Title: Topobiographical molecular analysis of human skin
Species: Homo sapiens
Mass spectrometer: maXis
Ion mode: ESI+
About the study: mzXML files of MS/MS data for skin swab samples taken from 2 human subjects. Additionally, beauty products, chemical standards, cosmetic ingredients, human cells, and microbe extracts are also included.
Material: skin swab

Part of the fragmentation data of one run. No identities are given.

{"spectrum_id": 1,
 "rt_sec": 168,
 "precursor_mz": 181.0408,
 "mzs": [95.012, 97.063, 108.020, 108.071, 110.031, 115.978, 123.005, 125.059, 137.025, 137.101, 138.030, 142.027, 145.049, 147.040, 151.114, 153.052, 171.060, 172.090],
 "intensities": [14, 12, 27, 15, 26, 14, 27, 14, 15, 16, 19, 14, 14, 19, 15, 100, 25, 15]}

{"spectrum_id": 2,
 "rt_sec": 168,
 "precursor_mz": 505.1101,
 "mzs": [93.028, 133.096, 153.058, 181.045, 183.046, 203.132, 237.004, 247.093, 267.984, 291.042, 325.082, 345.056, 365.136, 381.047, 432.092, 459.073, 472.226, 502.118],
 "intensities": [20, 21, 22, 51, 23, 21, 24, 39, 21, 33, 22, 24, 22, 22, 31, 21, 26, 100]}

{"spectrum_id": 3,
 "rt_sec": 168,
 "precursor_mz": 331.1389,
 "mzs": [105.032, 113.057, 137.060, 149.058, 151.038, 151.074, 152.066, 179.102, 181.060, 189.087, 190.093, 202.111, 210.061, 255.109, 285.110, 286.069, 287.124, 311.059],
 "intensities": [21, 5, 14, 100, 9, 21, 6, 5, 8, 7, 6, 6, 5, 7, 12, 7, 12, 5]}

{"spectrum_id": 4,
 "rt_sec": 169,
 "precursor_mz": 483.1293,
 "mzs": [108.018, 137.060, 140.045, 151.037, 153.053, 181.048, 182.052, 199.057, 207.057, 231.064, 249.072, 283.074, 325.092, 337.100, 343.100],
 "intensities": [8, 4, 8, 5, 14, 100, 10, 8, 5, 9, 4, 6, 9, 5, 11]}

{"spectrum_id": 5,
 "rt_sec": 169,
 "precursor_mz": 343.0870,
 "mzs": [105.032, 106.034, 127.038, 163.074, 164.077, 181.047, 325.087],
 "intensities": [25, 4, 4, 100, 13, 64, 11]}

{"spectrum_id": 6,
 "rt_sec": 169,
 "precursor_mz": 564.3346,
 "mzs": [133.086, 177.112, 182.076, 221.135, 247.910, 276.123, 291.034, 329.058, 341.942, 365.136, 372.231, 429.784, 433.716, 503.125, 547.329, 548.330, 549.335, 560.043],
 "intensities": [16, 18, 10, 22, 12, 9, 13, 9, 10, 21, 16, 10, 12, 10, 100, 11, 18, 10]}

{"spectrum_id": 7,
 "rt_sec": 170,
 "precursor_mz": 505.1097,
 "mzs": [109.033, 133.100, 192.149, 209.153, 211.132, 237.022, 263.089, 270.218, 289.148, 321.126, 341.159, 343.080, 344.066, 371.200, 381.129, 471.095, 486.240, 502.142],
 "intensities": [36, 37, 41, 100, 42, 40, 32, 32, 32, 36, 32, 32, 37, 32, 32, 32, 33, 32]}

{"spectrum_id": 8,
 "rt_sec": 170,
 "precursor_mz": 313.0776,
 "mzs": [105.031, 108.055, 149.058, 151.036, 159.990, 177.090, 189.034, 191.089, 194.058, 197.119, 209.116, 221.107, 253.124, 259.163, 271.278, 277.122, 279.131, 295.085],
 "intensities": [43, 5, 100, 10, 5, 12, 5, 5, 6, 5, 6, 5, 5, 5, 5, 7, 5, 8]}

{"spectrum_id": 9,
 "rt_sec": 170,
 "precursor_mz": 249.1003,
 "mzs": [106.037, 115.054, 123.079, 128.063, 131.083, 133.064, 141.068, 144.058, 151.109, 159.077, 161.090, 187.073, 189.090, 189.132, 204.075, 231.099, 233.083, 233.118],
 "intensities": [39, 100, 41, 50, 42, 39, 98, 44, 39, 68, 45, 76, 56, 44, 53, 52, 92, 41]}

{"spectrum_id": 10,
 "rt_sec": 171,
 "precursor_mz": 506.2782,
 "mzs": [103.019, 145.065, 147.045, 148.047, 189.092, 191.071, 192.074, 235.097, 277.144, 279.124, 321.171, 323.150, 411.201, 453.249, 454.250, 455.252],
 "intensities": [9, 8, 63, 8, 7, 29, 4, 22, 4, 11, 5, 4, 10, 100, 28, 9]}

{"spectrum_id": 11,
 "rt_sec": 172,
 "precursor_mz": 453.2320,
 "mzs": [99.024, 100.110, 102.002, 103.018, 119.014, 121.029, 145.066, 147.045, 148.045, 149.045, 165.054, 189.092, 191.072, 233.115, 235.094, 277.147, 279.126, 435.337],
 "intensities": [11, 7, 5, 30, 6, 10, 31, 100, 14, 8, 9, 26, 50, 14, 8, 6, 5, 6]}

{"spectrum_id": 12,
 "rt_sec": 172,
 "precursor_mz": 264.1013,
 "mzs": [99.044, 109.099, 127.110, 196.078, 197.097, 209.151, 224.979, 227.125, 227.162, 228.166, 229.171, 231.134, 235.060, 245.135, 247.129, 247.159, 249.107, 255.103],
 "intensities": [25, 26, 16, 15, 15, 15, 16, 22, 100, 54, 20, 26, 17, 21, 14, 15, 17, 16]}

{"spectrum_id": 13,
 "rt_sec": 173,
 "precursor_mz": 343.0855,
 "mzs": [105.032, 106.034, 131.036, 137.059, 145.017, 163.023, 163.073, 164.076, 181.047, 182.104, 182.133, 183.107, 185.112, 243.137, 263.168, 273.145, 309.214, 325.093],
 "intensities": [48, 7, 6, 6, 7, 6, 100, 16, 13, 56, 5, 10, 7, 5, 8, 6, 6, 9]}

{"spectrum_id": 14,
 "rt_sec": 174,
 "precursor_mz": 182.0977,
 "mzs": [107.069, 154.073, 163.132, 164.134],
 "intensities": [11, 8, 100, 11]}

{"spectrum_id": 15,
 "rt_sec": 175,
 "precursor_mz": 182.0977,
 "mzs": [107.068, 154.072, 163.131, 164.134],
 "intensities": [20, 4, 100, 10]}

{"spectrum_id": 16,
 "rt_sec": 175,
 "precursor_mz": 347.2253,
 "mzs": [137.058, 163.074, 185.113, 186.117],
 "intensities": [18, 10, 100, 9]}

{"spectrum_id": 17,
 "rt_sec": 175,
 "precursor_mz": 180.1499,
 "mzs": [91.053, 101.096, 103.053, 106.035, 107.048, 107.068, 116.961, 141.070, 145.015, 145.097, 147.041, 153.061, 154.073, 161.057, 163.025, 163.132, 164.134, 167.073],
 "intensities": [7, 21, 7, 7, 10, 51, 10, 7, 11, 9, 34, 14, 30, 25, 10, 100, 16, 7]}

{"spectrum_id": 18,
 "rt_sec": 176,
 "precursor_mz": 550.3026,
 "mzs": [103.019, 145.066, 147.046, 148.046, 189.092, 191.071, 192.072, 235.097, 277.145, 279.123, 323.149, 367.177, 455.229, 497.275, 498.278, 499.275, 547.214, 548.215],
 "intensities": [16, 7, 49, 7, 7, 36, 6, 26, 5, 12, 11, 7, 18, 100, 30, 10, 5, 5]}

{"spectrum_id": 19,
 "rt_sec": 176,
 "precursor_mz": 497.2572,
 "mzs": [99.024, 101.005, 103.019, 119.013, 145.065, 146.090, 147.045, 148.047, 151.039, 165.054, 185.112, 189.092, 191.071, 192.075, 235.099, 279.122, 337.104, 338.104],
 "intensities": [9, 6, 13, 6, 28, 7, 100, 12, 8, 6, 6, 24, 50, 13, 14, 6, 34, 7]}

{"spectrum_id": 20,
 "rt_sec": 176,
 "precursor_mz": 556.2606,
 "mzs": [123.004, 148.051, 174.992, 181.046, 182.057, 192.077, 213.110, 229.076, 267.153, 311.182, 343.100, 397.116, 478.163, 500.281, 537.269, 538.272, 539.262, 542.191],
 "intensities": [10, 9, 9, 100, 13, 9, 13, 12, 12, 12, 41, 14, 9, 9, 18, 12, 10, 9]}

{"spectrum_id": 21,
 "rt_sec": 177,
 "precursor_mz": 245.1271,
 "mzs": [97.098, 107.082, 109.102, 125.094, 126.097, 135.078, 143.105, 153.088, 171.099, 172.100, 175.063, 187.002, 189.109, 191.147, 209.115, 219.088, 227.126, 228.129],
 "intensities": [29, 15, 9, 100, 11, 9, 16, 25, 86, 10, 9, 9, 77, 9, 9, 9, 77, 19]}

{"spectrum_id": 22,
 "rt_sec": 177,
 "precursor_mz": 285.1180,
 "mzs": [97.097, 109.097, 131.104, 141.158, 155.059, 161.040, 163.024, 177.163, 199.055, 209.077, 209.118, 227.071, 248.066, 257.058, 261.096, 268.257, 275.096, 277.123],
 "intensities": [69, 77, 57, 66, 74, 60, 60, 57, 77, 66, 69, 71, 63, 63, 66, 69, 60, 100]}

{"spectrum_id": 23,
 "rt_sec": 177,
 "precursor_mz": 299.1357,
 "mzs": [99.043, 105.033, 105.069, 107.084, 111.043, 115.075, 129.054, 135.079, 136.081, 147.063, 148.067, 165.073, 177.088, 177.115, 178.090, 195.170, 257.246, 275.253],
 "intensities": [12, 16, 6, 25, 14, 7, 48, 100, 12, 17, 7, 15, 38, 8, 8, 7, 11, 8]}

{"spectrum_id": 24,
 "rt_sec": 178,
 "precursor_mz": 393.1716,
 "mzs": [109.070, 141.056, 149.025, 169.050, 177.091, 191.070, 192.143, 233.073, 249.085, 264.124, 283.225, 285.111, 304.120, 330.127, 331.700, 336.103, 346.131, 377.324],
 "intensities": [30, 30, 29, 34, 33, 37, 28, 100, 34, 37, 30, 41, 32, 30, 37, 39, 32, 38]}

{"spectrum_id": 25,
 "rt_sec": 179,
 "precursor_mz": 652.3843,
 "mzs": [133.082, 177.105, 188.105, 291.112, 296.979, 307.146, 308.148, 309.205, 324.150, 337.101, 337.158, 338.106, 339.202, 340.102, 365.130, 603.286, 635.380, 636.392],
 "intensities": [8, 6, 5, 5, 5, 5, 8, 4, 5, 100, 6, 31, 7, 5, 6, 4, 22, 12]}

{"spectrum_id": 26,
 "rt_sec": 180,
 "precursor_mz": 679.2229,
 "mzs": [209.082, 337.102, 338.106, 362.124, 365.134, 366.135],
 "intensities": [4, 83, 11, 5, 100, 29]}

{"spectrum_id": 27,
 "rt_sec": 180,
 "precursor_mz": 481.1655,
 "mzs": [122.033, 137.057, 138.062, 161.060, 179.071, 185.113, 221.058, 222.066, 265.085, 285.110, 286.114, 297.112, 298.116, 309.109, 315.119, 401.125, 421.163, 433.162],
 "intensities": [18, 100, 12, 11, 12, 31, 13, 11, 16, 23, 29, 26, 11, 12, 20, 13, 13, 14]}

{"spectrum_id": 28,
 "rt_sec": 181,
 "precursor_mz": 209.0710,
 "mzs": [91.053, 95.043, 105.030, 119.048, 121.062, 128.067, 145.026, 147.045, 149.058, 150.060, 153.050, 163.069, 177.051, 178.061, 181.084, 185.054, 191.068, 192.072],
 "intensities": [9, 9, 26, 13, 24, 10, 27, 15, 35, 14, 12, 17, 100, 22, 17, 9, 52, 12]}

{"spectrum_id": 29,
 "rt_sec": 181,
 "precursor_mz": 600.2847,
 "mzs": [107.047, 145.062, 167.069, 173.057, 190.059, 202.058, 205.083, 217.083, 235.093, 248.079, 248.100, 265.105, 266.107, 383.143, 401.158, 402.161, 581.294, 583.293],
 "intensities": [9, 12, 16, 16, 12, 8, 60, 28, 26, 8, 7, 100, 21, 9, 43, 13, 14, 8]}

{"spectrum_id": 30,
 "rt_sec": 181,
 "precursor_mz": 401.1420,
 "mzs": [167.068, 202.072, 205.081, 208.050, 217.084, 218.084, 219.083, 219.094, 247.094, 263.069, 272.149, 319.091, 323.125, 330.107, 331.114, 351.122, 383.147, 384.149],
 "intensities": [63, 16, 35, 28, 75, 19, 17, 16, 28, 19, 28, 22, 18, 21, 27, 19, 100, 34]}

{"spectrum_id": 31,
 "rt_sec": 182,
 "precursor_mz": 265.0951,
 "mzs": [102.044, 115.052, 128.058, 145.064, 147.042, 155.058, 173.057, 174.061, 190.060, 203.066, 205.084, 206.089, 209.115, 217.083, 223.096, 235.093, 249.148, 263.125],
 "intensities": [10, 21, 8, 13, 7, 10, 69, 13, 28, 19, 100, 11, 10, 36, 6, 21, 10, 10]}

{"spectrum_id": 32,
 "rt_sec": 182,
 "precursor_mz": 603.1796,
 "mzs": [127.043, 199.061, 204.987, 205.085, 209.045, 227.057, 245.068, 263.079, 265.100, 291.115, 337.106, 365.129, 415.163, 416.164, 524.177, 569.204, 600.300, 601.305],
 "intensities": [21, 21, 21, 26, 27, 57, 74, 21, 35, 27, 31, 55, 100, 21, 21, 23, 29, 22]}

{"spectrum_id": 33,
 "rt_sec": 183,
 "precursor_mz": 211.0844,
 "mzs": [105.031, 110.986, 117.034, 117.068, 121.066, 123.072, 127.075, 133.119, 135.076, 149.059, 159.056, 159.116, 167.070, 173.128, 179.121, 191.064, 201.094, 209.079],
 "intensities": [45, 41, 34, 55, 38, 33, 41, 36, 44, 93, 38, 38, 100, 45, 38, 55, 34, 53]}

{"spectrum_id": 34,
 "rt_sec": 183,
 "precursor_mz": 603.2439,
 "mzs": [209.046, 227.057, 228.061, 245.067, 263.079, 415.161, 416.165, 417.166, 433.171],
 "intensities": [25, 36, 5, 37, 18, 100, 22, 6, 5]}

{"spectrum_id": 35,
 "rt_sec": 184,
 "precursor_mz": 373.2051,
 "mzs": [107.084, 109.100, 119.082, 133.101, 135.115, 137.093, 149.055, 175.145, 179.068, 185.113, 191.138, 193.157, 194.161, 211.166, 212.170],
 "intensities": [7, 23, 9, 6, 30, 8, 11, 20, 11, 7, 7, 47, 6, 100, 11]}

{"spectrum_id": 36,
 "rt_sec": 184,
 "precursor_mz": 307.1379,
 "mzs": [127.074, 133.068, 170.124, 187.103, 189.129, 201.103, 201.131, 204.068, 207.116, 213.049, 215.021, 215.050, 238.998, 247.075, 264.073, 286.096, 294.893, 305.135],
 "intensities": [29, 44, 28, 31, 29, 44, 33, 28, 29, 28, 28, 28, 28, 29, 32, 29, 29, 100]}

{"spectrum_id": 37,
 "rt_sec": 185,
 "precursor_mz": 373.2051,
 "mzs": [95.086, 105.034, 109.101, 119.085, 120.089, 122.105, 123.080, 133.103, 134.103, 135.117, 149.059, 175.147, 193.155, 209.154, 211.167, 212.171, 273.246, 371.265],
 "intensities": [9, 8, 18, 14, 8, 7, 12, 12, 8, 36, 25, 21, 41, 10, 100, 12, 7, 8]}

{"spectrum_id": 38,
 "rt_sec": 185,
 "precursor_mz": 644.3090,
 "mzs": [91.052, 149.063, 171.113, 181.047, 188.029, 237.100, 263.137, 300.150, 305.135, 307.149, 319.063, 365.126, 365.192, 367.086, 419.163, 484.195, 603.546, 625.318],
 "intensities": [29, 31, 30, 100, 29, 36, 33, 34, 43, 29, 29, 74, 30, 31, 30, 34, 31, 65]}

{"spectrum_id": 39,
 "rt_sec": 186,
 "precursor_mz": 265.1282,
 "mzs": [109.098, 123.081, 125.138, 139.112, 167.104, 173.060, 185.047, 189.128, 205.080, 207.104, 207.135, 209.114, 211.202, 229.143, 231.142, 245.113, 249.144, 263.126],
 "intensities": [20, 31, 20, 23, 44, 32, 26, 31, 27, 20, 23, 94, 22, 30, 39, 20, 100, 36]}

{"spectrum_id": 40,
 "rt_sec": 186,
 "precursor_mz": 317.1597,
 "mzs": [105.032, 105.068, 106.036, 107.048, 108.050, 124.086, 133.062, 146.075, 147.079, 149.058, 150.061, 151.060, 161.094, 177.088, 187.107, 220.101, 221.110, 281.144],
 "intensities": [64, 13, 17, 75, 20, 8, 37, 11, 11, 100, 25, 8, 9, 24, 17, 10, 10, 9]}

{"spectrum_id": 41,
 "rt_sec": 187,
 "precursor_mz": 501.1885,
 "mzs": [111.083, 134.043, 142.071, 174.136, 202.142, 223.086, 250.137, 316.175, 329.654, 337.104, 338.105, 342.170, 374.086, 382.123, 389.072, 402.684, 498.195, 498.251],
 "intensities": [40, 35, 35, 35, 35, 42, 48, 42, 42, 100, 71, 45, 48, 39, 66, 45, 73, 39]}

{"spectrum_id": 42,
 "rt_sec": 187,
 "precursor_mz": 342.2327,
 "mzs": [105.032, 133.084, 163.074, 164.077, 177.110, 181.048, 325.217, 326.218],
 "intensities": [31, 6, 100, 14, 6, 6, 7, 4]}

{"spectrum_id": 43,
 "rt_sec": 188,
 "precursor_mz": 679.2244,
 "mzs": [181.050, 337.102, 338.105, 351.213, 365.133, 366.136, 367.134, 630.349],
 "intensities": [4, 76, 17, 5, 100, 32, 7, 5]}

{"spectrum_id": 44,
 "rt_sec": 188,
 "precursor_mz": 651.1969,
 "mzs": [116.072, 247.922, 259.054, 261.045, 272.133, 307.150, 308.150, 337.103, 338.104, 339.109, 340.117, 341.190, 351.120, 409.217, 516.798, 629.530, 630.553, 649.530],
 "intensities": [6, 4, 5, 6, 5, 28, 7, 100, 29, 8, 4, 5, 6, 5, 6, 4, 4, 6]}

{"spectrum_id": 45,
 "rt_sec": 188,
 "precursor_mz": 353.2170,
 "mzs": [99.079, 119.082, 154.074, 169.099, 179.083, 201.127, 205.119, 255.176, 259.167, 273.182, 281.188, 299.198, 300.201, 317.208, 318.210, 335.221, 343.158, 351.175],
 "intensities": [19, 24, 18, 28, 19, 22, 21, 27, 20, 28, 26, 100, 52, 86, 24, 24, 22, 22]}

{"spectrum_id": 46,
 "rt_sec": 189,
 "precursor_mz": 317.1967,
 "mzs": [103.053, 105.033, 149.058, 150.063, 153.066, 177.090, 187.107, 195.113, 213.121, 213.162, 223.145, 245.190, 260.167, 274.082, 299.197, 300.203],
 "intensities": [5, 29, 100, 11, 5, 20, 6, 6, 4, 4, 6, 4, 5, 5, 11, 6]}

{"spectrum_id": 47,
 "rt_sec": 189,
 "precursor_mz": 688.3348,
 "mzs": [131.081, 137.096, 151.036, 151.111, 193.081, 211.089, 280.145, 288.999, 309.070, 312.143, 327.128, 338.206, 365.127, 453.039, 490.308, 519.690, 669.349, 685.409],
 "intensities": [64, 53, 53, 67, 69, 53, 62, 53, 56, 53, 58, 56, 76, 60, 62, 60, 100, 84]}

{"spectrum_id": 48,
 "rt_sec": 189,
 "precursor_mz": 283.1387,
 "mzs": [106.076, 108.055, 109.097, 111.114, 119.082, 128.961, 166.069, 173.150, 182.060, 205.190, 211.210, 221.060, 253.084, 254.083, 255.101, 265.143, 281.135, 281.182],
 "intensities": [26, 25, 34, 43, 26, 24, 35, 27, 24, 27, 26, 26, 100, 30, 28, 26, 34, 25]}

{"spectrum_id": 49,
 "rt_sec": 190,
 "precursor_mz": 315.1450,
 "mzs": [105.031, 105.067, 106.072, 107.048, 108.051, 121.064, 131.047, 133.063, 134.068, 135.076, 149.058, 150.060, 151.040, 151.065, 177.088, 191.102, 258.082, 313.160],
 "intensities": [36, 19, 7, 98, 11, 6, 8, 60, 11, 6, 100, 11, 7, 6, 22, 18, 10, 14]}

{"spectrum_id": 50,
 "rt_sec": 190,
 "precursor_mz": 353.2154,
 "mzs": [105.068, 115.051, 129.067, 199.107, 201.125, 225.159, 231.134, 237.133, 253.157, 267.087, 287.193, 297.184, 298.187, 315.192, 316.196, 333.204, 351.176, 351.211],
 "intensities": [21, 35, 22, 18, 20, 19, 24, 18, 22, 23, 20, 67, 20, 100, 18, 29, 48, 36]}

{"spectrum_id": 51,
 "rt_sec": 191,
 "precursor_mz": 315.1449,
 "mzs": [105.032, 105.067, 107.047, 108.051, 115.053, 133.062, 144.912, 149.058, 150.059, 154.076, 177.090, 178.090, 185.099, 243.016, 313.158],
 "intensities": [37, 7, 56, 4, 4, 36, 4, 100, 10, 4, 18, 5, 4, 4, 27]}

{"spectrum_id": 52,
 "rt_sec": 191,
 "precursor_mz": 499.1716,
 "mzs": [105.036, 123.041, 142.992, 179.066, 191.076, 197.094, 221.151, 223.057, 298.138, 330.087, 337.104, 339.080, 358.072, 377.198, 380.163, 397.134, 435.652, 497.172],
 "intensities": [46, 41, 46, 41, 45, 45, 41, 55, 46, 41, 100, 52, 43, 50, 43, 48, 50, 50]}

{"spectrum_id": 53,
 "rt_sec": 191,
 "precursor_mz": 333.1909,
 "mzs": [105.032, 107.038, 118.075, 135.078, 139.031, 149.058, 150.062, 151.097, 161.091, 161.131, 194.086, 197.153, 202.105, 239.124, 251.132, 255.171, 296.140, 297.174],
 "intensities": [16, 5, 4, 5, 5, 100, 10, 4, 4, 5, 4, 5, 4, 5, 5, 5, 5, 5]}

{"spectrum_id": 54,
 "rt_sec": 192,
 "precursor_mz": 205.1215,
 "mzs": [104.119, 108.995, 109.066, 109.099, 112.045, 123.059, 156.991, 162.018, 165.090, 169.106, 172.111, 178.117, 179.123, 181.077, 196.082, 196.125, 203.100, 203.144],
 "intensities": [9, 10, 9, 9, 9, 11, 10, 11, 11, 10, 11, 100, 23, 10, 11, 13, 10, 10]}

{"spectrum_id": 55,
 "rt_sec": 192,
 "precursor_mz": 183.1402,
 "mzs": [97.967, 100.074, 107.090, 109.093, 117.958, 123.044, 125.096, 140.046, 143.997, 145.003, 145.099, 149.060, 154.117, 155.071, 156.098, 156.136, 157.140, 181.047],
 "intensities": [5, 5, 7, 5, 5, 5, 5, 5, 5, 5, 5, 5, 5, 5, 5, 100, 13, 5]}

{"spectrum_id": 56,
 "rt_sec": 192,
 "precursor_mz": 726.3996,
 "mzs": [103.018, 138.061, 147.045, 235.096, 279.128, 327.160, 337.105, 338.111, 354.229, 355.238, 365.134, 366.129, 381.186, 429.153, 564.498, 673.381, 674.380, 675.377],
 "intensities": [48, 42, 48, 83, 55, 86, 92, 45, 45, 64, 67, 58, 64, 48, 44, 100, 79, 53]}

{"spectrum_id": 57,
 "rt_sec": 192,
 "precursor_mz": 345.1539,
 "mzs": [105.031, 122.033, 133.064, 135.081, 137.058, 151.075, 155.062, 155.107, 163.074, 164.077, 165.078, 181.048, 295.128, 311.091, 311.184, 328.165],
 "intensities": [32, 8, 8, 4, 41, 5, 5, 4, 100, 16, 7, 16, 6, 4, 5, 5]}

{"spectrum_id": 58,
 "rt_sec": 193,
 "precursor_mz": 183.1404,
 "mzs": [95.008, 103.059, 110.034, 118.999, 123.078, 153.052, 154.056, 156.137, 157.138, 167.139, 171.063, 180.879, 181.048],
 "intensities": [4, 5, 8, 5, 5, 23, 6, 100, 8, 5, 5, 5, 73]}

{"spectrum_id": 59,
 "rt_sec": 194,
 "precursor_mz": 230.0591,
 "mzs": [105.032, 106.035, 149.058, 150.061, 151.062, 160.991, 197.008, 207.052, 209.063, 211.093, 212.096, 228.163],
 "intensities": [50, 7, 100, 19, 4, 7, 5, 5, 5, 60, 14, 5]}

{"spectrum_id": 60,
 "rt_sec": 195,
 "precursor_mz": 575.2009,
 "mzs": [151.039, 225.161, 233.076, 243.100, 261.142, 263.118, 303.123, 319.130, 337.101, 365.133, 366.138, 367.135, 414.863, 437.900],
 "intensities": [9, 4, 12, 4, 5, 7, 4, 4, 10, 100, 20, 6, 4, 5]}

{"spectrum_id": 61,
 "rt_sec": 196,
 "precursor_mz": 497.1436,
 "mzs": [125.059, 139.034, 151.037, 152.040, 153.053, 154.060, 169.046, 185.079, 186.086, 229.092, 275.090, 276.091, 293.103, 295.079, 313.090, 337.102, 338.094, 365.133],
 "intensities": [7, 5, 100, 9, 17, 7, 26, 18, 6, 5, 5, 6, 5, 18, 29, 10, 6, 6]}

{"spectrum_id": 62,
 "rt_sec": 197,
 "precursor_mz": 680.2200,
 "mzs": [337.103, 337.192, 338.109, 339.109, 365.134, 366.135],
 "intensities": [58, 6, 13, 4, 100, 30]}

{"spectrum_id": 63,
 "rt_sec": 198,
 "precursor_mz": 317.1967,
 "mzs": [90.891, 105.032, 106.068, 149.058, 150.060, 161.096, 164.069, 177.087, 178.093, 181.080, 197.115, 207.101, 227.053, 243.119, 245.158, 281.131, 281.172, 285.165],
 "intensities": [5, 26, 5, 100, 12, 6, 5, 20, 8, 5, 6, 5, 5, 6, 5, 5, 8, 8]}

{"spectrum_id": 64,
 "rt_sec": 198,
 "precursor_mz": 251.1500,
 "mzs": [97.101, 109.097, 134.082, 145.039, 169.042, 185.015, 193.120, 197.011, 205.123, 207.073, 209.023, 209.069, 211.086, 227.065, 230.119, 236.178, 239.019, 249.141],
 "intensities": [36, 37, 37, 42, 36, 36, 39, 41, 42, 42, 36, 41, 41, 41, 37, 36, 37, 100]}

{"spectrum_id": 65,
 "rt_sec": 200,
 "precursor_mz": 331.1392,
 "mzs": [105.032, 106.033, 131.046, 137.056, 149.058, 150.061, 151.073, 163.075, 189.087, 197.061, 227.107, 255.098, 285.109, 287.125, 288.130, 295.186, 313.141, 315.122],
 "intensities": [18, 7, 4, 6, 100, 12, 12, 5, 7, 6, 5, 9, 5, 13, 5, 6, 7, 5]}

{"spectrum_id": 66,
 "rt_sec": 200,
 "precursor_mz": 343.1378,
 "mzs": [105.032, 106.036, 137.056, 163.073, 164.078, 203.081, 309.200, 311.125],
 "intensities": [39, 4, 11, 100, 12, 5, 6, 4]}

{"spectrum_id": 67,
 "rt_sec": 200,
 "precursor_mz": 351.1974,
 "mzs": [93.053, 135.081, 157.098, 183.075, 185.092, 190.120, 209.117, 233.138, 246.094, 253.064, 305.127, 309.046, 311.164, 315.195, 333.030, 349.127, 349.161, 349.197],
 "intensities": [52, 50, 52, 59, 50, 54, 72, 54, 65, 61, 52, 54, 50, 85, 50, 61, 91, 100]}

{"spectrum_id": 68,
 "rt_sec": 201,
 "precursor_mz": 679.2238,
 "mzs": [337.102, 338.105, 339.107, 365.133, 366.137, 367.135, 367.205, 677.373],
 "intensities": [52, 7, 6, 100, 16, 4, 4, 4]}

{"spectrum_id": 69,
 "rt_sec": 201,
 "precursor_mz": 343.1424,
 "mzs": [105.031, 106.035, 163.074, 164.076, 289.073],
 "intensities": [33, 4, 100, 10, 4]}

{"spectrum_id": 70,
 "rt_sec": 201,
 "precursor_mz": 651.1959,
 "mzs": [305.129, 309.160, 337.103, 338.104, 339.108, 365.135, 641.878, 642.879],
 "intensities": [5, 4, 100, 20, 7, 6, 4, 4]}

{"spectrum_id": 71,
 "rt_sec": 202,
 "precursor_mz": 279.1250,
 "mzs": [91.056, 105.032, 134.101, 141.063, 163.074, 197.070, 199.072, 200.085, 201.066, 211.073, 212.079, 219.078, 225.090, 226.091, 230.092, 232.165, 237.088, 238.087],
 "intensities": [36, 60, 42, 44, 40, 42, 63, 32, 35, 77, 42, 33, 100, 36, 32, 87, 85, 58]}

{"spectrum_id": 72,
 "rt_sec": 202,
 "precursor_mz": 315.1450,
 "mzs": [105.032, 106.036, 107.046, 116.059, 128.057, 149.058, 150.060, 155.081, 177.089, 211.073, 225.091, 237.086, 241.082, 261.118, 279.134, 280.141, 297.148, 313.161],
 "intensities": [39, 8, 5, 7, 5, 100, 7, 4, 17, 19, 7, 9, 5, 5, 67, 25, 16, 13]}

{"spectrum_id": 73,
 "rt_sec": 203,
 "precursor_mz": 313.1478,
 "mzs": [105.032, 149.057, 150.059, 173.046, 177.089, 199.068, 211.073, 238.043, 276.173, 279.134, 280.138, 289.125, 297.146, 311.169],
 "intensities": [40, 100, 5, 5, 11, 5, 8, 4, 4, 10, 5, 5, 6, 5]}

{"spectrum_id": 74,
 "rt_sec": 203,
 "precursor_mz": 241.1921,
 "mzs": [109.103, 113.056, 117.090, 119.084, 123.122, 159.028, 163.073, 178.996, 183.148, 186.058, 203.138, 207.138, 209.155, 210.065, 220.093, 225.144, 234.200, 239.236],
 "intensities": [49, 76, 62, 100, 64, 56, 53, 53, 53, 56, 71, 53, 62, 51, 58, 60, 56, 84]}
